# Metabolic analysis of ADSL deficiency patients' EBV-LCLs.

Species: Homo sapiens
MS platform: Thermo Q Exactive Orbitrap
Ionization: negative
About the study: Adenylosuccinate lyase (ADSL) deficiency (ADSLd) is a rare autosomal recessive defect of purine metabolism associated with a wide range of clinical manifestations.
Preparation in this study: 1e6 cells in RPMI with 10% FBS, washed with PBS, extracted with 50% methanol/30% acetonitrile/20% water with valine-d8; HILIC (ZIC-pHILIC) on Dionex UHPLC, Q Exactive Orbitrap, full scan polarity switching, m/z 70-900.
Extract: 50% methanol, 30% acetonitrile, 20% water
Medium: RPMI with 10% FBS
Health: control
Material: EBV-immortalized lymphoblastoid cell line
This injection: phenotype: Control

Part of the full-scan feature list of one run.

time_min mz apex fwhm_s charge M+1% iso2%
10.41 219.142 5.7e4 19 - - -
10.41 202.072 5.6e4 15 - - -
10.41 382.989 5.3e4 9 - - -
10.41 214.071 5.2e4 16 - - -
10.41 181.072 5.1e4 11 - - -
10.43 90.971 5.9e5 57 - - -
10.43 178.815 1.5e5 13 - - -
10.43 298.985 9.4e4 8 - - -
10.43 313.001 9.1e4 8 - - -
10.43 94.993 8.5e4 14 - - -
10.43 94.984 8.3e4 14 - - -
10.43 222.765 8.0e4 10 - - -
10.43 103.015 8.0e4 11 - - -
10.43 181.014 7.8e4 11 - - -
10.43 253.145 5.8e4 20 - - -
10.43 154.037 5.3e4 8 - - -
10.45 76.970 3.8e5 58 - - -
10.45 184.968 2.1e5 15 - - -
10.45 188.939 1.1e5 11 - - -
10.45 206.047 1.0e5 13 - - -
10.45 137.024 7.4e4 31 - - -
10.45 84.991 6.8e4 18 - - -
10.45 378.973 6.5e4 5 - - -
10.45 183.103 6.1e4 24 - - -
10.45 116.960 5.9e4 19 - - -
10.45 207.051 5.9e4 20 - - -
10.45 234.922 5.5e4 6 - - -
10.47 194.906 6.7e5 15 - - -
10.47 154.947 4.9e5 11 - - -
10.47 232.925 4.8e5 10 - - -
10.47 96.977 4.1e5 54 - - -
10.47 116.929 3.8e5 18 - - -
10.47 162.960 3.4e5 10 - - -
10.47 173.957 3.4e5 11 1 15 -
10.47 174.955 2.4e5 11 - - -
10.47 228.932 2.4e5 8 - - -
10.47 664.119 1.9e5 11 1 32 -
10.47 78.919 1.9e5 17 - - -
10.47 235.954 1.8e5 13 - - -
10.47 166.957 1.2e5 19 - - -
10.47 122.968 1.2e5 16 - - -
10.47 142.917 1.1e5 13 - - -
10.47 140.919 1.1e5 15 - - -
10.47 146.966 8.5e4 6 - - -
10.47 250.037 8.1e4 8 - - -
10.47 140.978 7.7e4 13 - - -
10.47 233.924 7.0e4 6 - - -
10.47 115.051 6.8e4 25 - - -
10.47 334.896 6.6e4 5 - - -
10.47 294.904 6.5e4 6 - - -
10.47 206.950 6.4e4 10 - - -
10.47 216.830 6.3e4 15 - - -
10.47 155.947 6.0e4 6 - - -
10.47 310.902 6.0e4 6 - - -
10.47 197.082 5.9e4 14 - - -
10.49 80.917 2.1e5 14 - - -
10.49 156.943 1.3e5 16 - - -
10.49 254.882 1.2e5 10 - - -
10.49 195.906 1.1e5 14 - - -
10.49 252.884 9.5e4 11 - - -
10.49 272.884 8.8e4 9 - - -
10.49 313.931 7.8e4 9 - - -
10.49 208.935 7.8e4 10 - - -
10.49 134.961 7.3e4 15 - - -
10.49 149.045 6.0e4 18 - - -
10.49 83.036 6.0e4 19 - - -
10.49 169.123 5.9e4 20 - - -
10.51 390.020 8.9e4 6 - - -
10.51 185.118 6.6e4 23 - - -
10.51 223.109 5.6e4 10 - - -
10.51 239.093 5.5e4 16 - - -
10.51 255.088 5.1e4 11 - - -
10.54 278.001 5.8e5 6 - - -
10.54 368.038 4.1e5 10 1 10 -
10.54 125.900 3.2e5 13 - - -
10.54 126.905 1.4e5 20 - - -
10.54 217.072 9.6e4 83 - - -
10.54 372.023 8.9e4 6 - - -
10.54 411.090 7.6e4 10 - - -
10.54 132.030 6.1e4 10 - - -
10.54 220.083 6.1e4 15 - - -
10.54 140.986 5.7e4 23 - - -
10.56 350.041 2.8e5 8 - - -
10.56 99.045 2.3e5 30 - - -
10.56 114.936 8.6e4 13 - - -
10.56 245.103 8.2e4 16 - - -
10.56 273.992 8.0e4 6 - - -
10.56 139.976 6.4e4 13 - - -
10.56 103.004 6.0e4 20 - - -
10.56 227.056 5.6e4 15 - - -
10.56 116.935 5.1e4 27 - - -
10.58 184.061 2.4e5 19 - - -
10.58 201.077 1.7e5 20 - - -
10.58 174.077 1.5e5 9 - - -
10.58 229.072 1.4e5 24 - - -
10.58 366.991 1.2e5 8 - - -
10.58 189.077 1.2e5 23 - - -
10.58 244.119 1.2e5 8 - - -
10.58 201.040 1.1e5 9 - - -
10.58 260.024 9.9e4 8 - - -
10.58 371.986 8.3e4 9 - - -
10.58 679.107 7.9e4 9 - - -
10.58 153.092 7.8e4 11 - - -
10.58 170.090 6.9e4 4 - - -
10.58 171.077 6.3e4 9 - - -
10.60 306.091 4.7e5 13 - - -
10.60 140.072 4.6e5 26 - - -
10.60 215.056 2.2e5 37 - - -
10.60 424.033 1.9e5 9 - - -
10.60 194.869 1.5e5 54 - - -
10.60 515.091 1.3e5 11 - - -
10.60 199.007 1.3e5 37 - - -
10.60 331.072 1.3e5 5 - - -
10.60 153.533 1.1e5 10 - - -
10.60 260.089 1.1e5 8 - - -
10.60 322.072 9.9e4 9 - - -
10.60 675.123 9.7e4 8 - - -
10.60 344.024 9.6e4 7 - - -
10.60 216.088 9.0e4 9 - - -
10.60 321.131 6.1e4 10 - - -
10.62 635.143 4.4e5 9 1 25 -
10.62 173.045 2.7e5 73 - - -
10.62 653.141 2.2e5 9 - - -
10.62 657.125 2.1e5 9 - - -
10.62 304.061 2.1e5 9 - - -
10.62 519.076 1.5e5 11 - - -
10.62 78.959 1.4e5 11 - - -
10.62 166.023 1.2e5 9 - - -
10.62 388.002 1.1e5 6 - - -
10.62 200.056 5.2e4 15 - - -
10.64 76.521 2.5e5 10 - - -
10.64 262.087 1.6e5 11 - - -
10.64 369.988 1.1e5 9 - - -
10.64 128.029 1.0e5 14 - - -
10.66 497.094 4.3e5 14 1 27 -
10.66 357.134 3.1e5 14 - - -
10.66 188.963 2.6e5 8 - - -
10.66 257.078 2.2e5 9 - - -
10.66 321.088 2.0e5 9 - - -
10.66 367.991 1.9e5 13 - - -
10.66 288.066 1.4e5 9 - - -
10.66 228.099 1.4e5 6 - - -
10.66 259.082 1.2e5 8 - - -
10.66 517.165 5.5e4 9 - - -
10.68 110.985 7.1e5 13 - - -
10.68 475.112 6.0e5 11 1 19 -
10.68 146.057 5.9e5 11 - - -
10.68 96.009 4.6e5 130 - - -
10.68 305.045 3.6e5 10 - - -
10.68 493.109 1.9e5 11 - - -
10.68 488.162 7.5e4 8 - - -
10.70 293.099 6.9e5 13 - - -
10.70 80.965 4.2e5 155 - - -
10.70 234.979 1.5e5 11 - - -
10.70 258.039 1.4e5 5 - - -
10.70 219.170 1.0e5 6 - - -
10.70 103.053 5.7e4 5 - - -
10.72 125.900 4.1e5 8 - - -
10.72 331.046 2.3e5 10 - - -
10.72 331.056 5.6e4 10 - - -
10.72 266.005 5.5e4 11 - - -
10.74 809.157 6.3e5 10 1 33 -
10.74 85.030 4.0e5 38 - - -
10.74 202.003 3.7e5 15 - - -
10.74 129.019 3.6e5 16 - - -
10.74 71.014 2.1e5 9 - - -
10.74 831.138 2.0e5 8 - - -
10.74 250.093 1.9e5 11 - - -
10.74 145.124 1.8e5 9 - - -
10.74 72.009 1.5e5 5 - - -
10.77 191.020 4.6e5 16 - - -
10.77 146.055 4.2e5 10 - - -
10.77 484.117 2.6e5 13 - - -
10.77 102.064 2.0e5 85 - - -
10.77 144.067 1.7e5 13 - - -
10.77 223.134 1.4e5 90 - - -
10.77 127.015 5.2e4 16 - - -
10.79 267.072 4.2e5 13 - - -
10.79 125.900 3.2e5 6 - - -
10.79 359.045 2.4e5 16 - - -
10.79 184.002 2.0e5 10 - - -
10.79 200.986 1.3e5 23 - - -
10.79 85.004 1.2e5 29 - - -
10.79 329.124 1.1e5 16 - - -
10.79 500.084 1.1e5 9 - - -
10.79 170.046 9.4e4 18 - - -
10.79 186.026 9.1e4 14 - - -
10.81 208.020 4.4e5 21 - - -
10.81 506.099 3.2e5 11 - - -
10.81 471.106 2.3e5 9 - - -
10.81 383.084 1.9e5 8 - - -
10.81 203.056 1.4e5 32 - - -
10.81 528.080 1.2e5 15 - - -
10.81 110.000 8.4e4 9 - - -
10.81 200.056 8.3e4 14 - - -
10.81 257.103 7.2e4 14 - - -
10.83 105.936 7.0e5 171 - - -
10.83 261.073 6.5e5 8 1 10 -
10.83 100.041 3.5e5 396 - - -
10.83 243.062 3.1e5 9 - - -
